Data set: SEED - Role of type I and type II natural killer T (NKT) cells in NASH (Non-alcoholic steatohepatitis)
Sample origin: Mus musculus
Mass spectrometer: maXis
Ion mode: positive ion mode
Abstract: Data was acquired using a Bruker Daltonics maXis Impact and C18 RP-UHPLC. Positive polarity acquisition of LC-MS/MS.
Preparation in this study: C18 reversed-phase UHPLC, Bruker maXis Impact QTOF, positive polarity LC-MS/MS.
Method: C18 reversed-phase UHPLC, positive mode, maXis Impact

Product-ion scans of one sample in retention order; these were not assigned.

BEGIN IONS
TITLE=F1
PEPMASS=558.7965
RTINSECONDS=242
86.0938 100
120.0774 76
145.0928 62
215.1327 52
201.1182 45
229.1115 43
173.0872 40
159.0866 34
129.0993 33
110.0679 30
END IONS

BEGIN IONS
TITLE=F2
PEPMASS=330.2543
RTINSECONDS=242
144.1336 100
158.1123 72
140.1030 58
267.0941 14
95.0821 14
120.0781 9
91.0546 7
126.1238 7
110.0668 7
268.0970 6
END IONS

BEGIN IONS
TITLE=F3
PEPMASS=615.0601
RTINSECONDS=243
130.0610 100
159.0872 85
86.0942 79
120.0773 71
215.1335 68
136.0717 52
227.1701 31
520.3217 30
345.0941 27
129.0982 27
END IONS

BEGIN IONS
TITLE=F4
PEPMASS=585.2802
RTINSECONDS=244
136.0718 100
86.0940 84
120.0770 64
110.0681 47
215.1324 45
159.0877 36
201.1163 35
229.1468 29
227.1687 29
229.1124 29
END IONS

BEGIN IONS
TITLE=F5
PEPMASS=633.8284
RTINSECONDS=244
86.0940 100
203.1326 57
110.0674 27
159.0867 23
183.1071 18
228.1272 18
199.1754 16
120.0771 14
200.1337 13
239.1081 13
END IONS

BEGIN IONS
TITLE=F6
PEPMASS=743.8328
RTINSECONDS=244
565.2925 100
696.3307 93
302.0891 75
136.0718 53
385.1246 53
403.1350 50
395.1931 47
697.3319 39
173.0504 36
232.1339 33
END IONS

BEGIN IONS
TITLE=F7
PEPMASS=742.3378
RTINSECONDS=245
565.2928 100
696.3293 99
302.0894 75
385.1241 49
403.1350 49
395.1924 46
173.0507 38
232.1335 34
697.3329 34
221.1214 31
END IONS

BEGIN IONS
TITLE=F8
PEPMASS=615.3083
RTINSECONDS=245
86.0935 100
120.0772 79
157.1286 74
185.1225 43
159.0869 42
242.1434 42
215.1334 40
136.0702 33
243.1285 32
110.0683 32
END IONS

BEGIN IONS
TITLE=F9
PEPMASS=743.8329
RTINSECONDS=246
696.3298 100
565.2934 98
302.0897 81
385.1246 53
403.1351 53
395.1926 47
173.0504 41
697.3329 41
232.1333 37
221.1223 33
END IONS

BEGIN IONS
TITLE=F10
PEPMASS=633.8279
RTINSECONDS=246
86.0938 100
203.1328 49
159.0865 35
110.0680 29
228.1272 20
183.1077 18
199.1753 14
324.1354 14
211.1023 13
136.0714 13
END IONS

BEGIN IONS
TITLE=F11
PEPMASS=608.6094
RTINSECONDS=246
136.0714 100
189.0813 42
251.0954 40
171.0712 33
217.0755 33
230.0708 29
120.0770 28
110.0676 23
340.1339 20
279.0892 20
END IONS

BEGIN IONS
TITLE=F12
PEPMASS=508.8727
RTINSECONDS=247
120.0771 100
86.0941 51
136.0712 49
201.1169 46
470.5319 24
229.1116 20
470.8696 18
508.8713 16
235.1008 16
279.1606 15
END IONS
